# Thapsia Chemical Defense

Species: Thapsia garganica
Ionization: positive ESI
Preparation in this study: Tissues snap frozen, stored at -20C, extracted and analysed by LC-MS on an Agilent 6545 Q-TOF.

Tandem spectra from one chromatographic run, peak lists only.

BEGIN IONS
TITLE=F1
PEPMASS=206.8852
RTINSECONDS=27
104.1066 100
122.9243 44
104.1440 4
END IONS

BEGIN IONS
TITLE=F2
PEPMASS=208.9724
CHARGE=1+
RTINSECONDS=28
208.9723 100
124.9224 21
190.9614 11
186.1473 10
40.9589 3
139.8205 2
124.9811 1
186.1900 1
END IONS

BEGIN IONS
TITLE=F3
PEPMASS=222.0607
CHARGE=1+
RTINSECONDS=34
169.0124 100
222.0621 95
136.9297 59
119.0483 55
176.0807 27
113.0223 25
59.0720 22
161.0457 18
181.0244 15
83.0487 13
187.0214 10
119.0666 9
178.1226 8
141.0972 6
106.9984 5
188.0744 5
136.9909 4
136.9668 3
END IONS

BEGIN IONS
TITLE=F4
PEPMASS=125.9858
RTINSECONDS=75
40.9693 100
68.9648 90
57.4173 17
94.3726 9
69.0080 6
END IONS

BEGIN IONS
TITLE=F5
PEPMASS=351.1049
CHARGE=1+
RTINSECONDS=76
117.0125 100
137.5939 31
114.9479 18
111.0044 15
98.3069 5
137.6225 4
END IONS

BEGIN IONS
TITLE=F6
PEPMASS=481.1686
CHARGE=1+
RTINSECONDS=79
481.1682 100
95.0843 15
349.1763 14
201.0070 8
319.1179 7
347.0695 6
429.1592 5
437.1406 4
276.9817 3
208.0688 2
349.2414 1
105.9394 1
95.1128 1
349.2667 1
95.1300 1
END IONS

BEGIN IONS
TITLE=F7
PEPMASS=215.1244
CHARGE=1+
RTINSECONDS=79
55.9336 100
43.0168 30
97.9682 28
55.9653 5
97.9885 4
43.0433 3
END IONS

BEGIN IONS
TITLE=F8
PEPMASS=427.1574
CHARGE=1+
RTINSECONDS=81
131.0477 100
300.1318 59
186.2216 47
44.0478 41
147.0417 35
140.9859 19
302.0301 18
389.1713 15
422.1758 10
141.0038 5
END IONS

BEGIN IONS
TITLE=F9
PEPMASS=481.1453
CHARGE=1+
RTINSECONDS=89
437.1415 100
271.0414 62
395.1325 46
233.0774 43
319.1133 37
227.0528 20
181.0475 12
41.0385 11
419.1643 11
140.0670 11
437.2165 10
164.0684 10
435.1360 8
203.0511 7
419.1311 7
234.0779 7
421.2163 6
449.1047 6
END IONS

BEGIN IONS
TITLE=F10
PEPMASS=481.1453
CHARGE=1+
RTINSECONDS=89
227.0566 100
185.0398 71
145.1033 69
123.0443 48
177.0864 38
200.1061 35
140.0656 29
323.1282 19
274.9436 15
99.0421 14
126.9958 6
227.1288 6
END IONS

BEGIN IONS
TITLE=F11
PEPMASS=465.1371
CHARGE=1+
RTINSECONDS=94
465.1382 100
421.1490 72
211.0721 19
422.0995 15
363.3566 13
193.1213 13
285.1055 9
217.0845 9
227.0546 8
271.0397 7
147.9890 6
227.7753 6
379.1362 5
311.3363 4
324.1354 3
391.1370 3
462.2645 2
217.2040 2
END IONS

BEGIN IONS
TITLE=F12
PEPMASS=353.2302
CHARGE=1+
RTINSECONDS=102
353.2297 100
270.2772 12
346.0285 12
125.0568 9
148.1205 5
193.9707 4
271.0610 3
313.9336 2
335.2216 2
309.1635 2
251.2393 1
346.0715 1
125.0828 1
END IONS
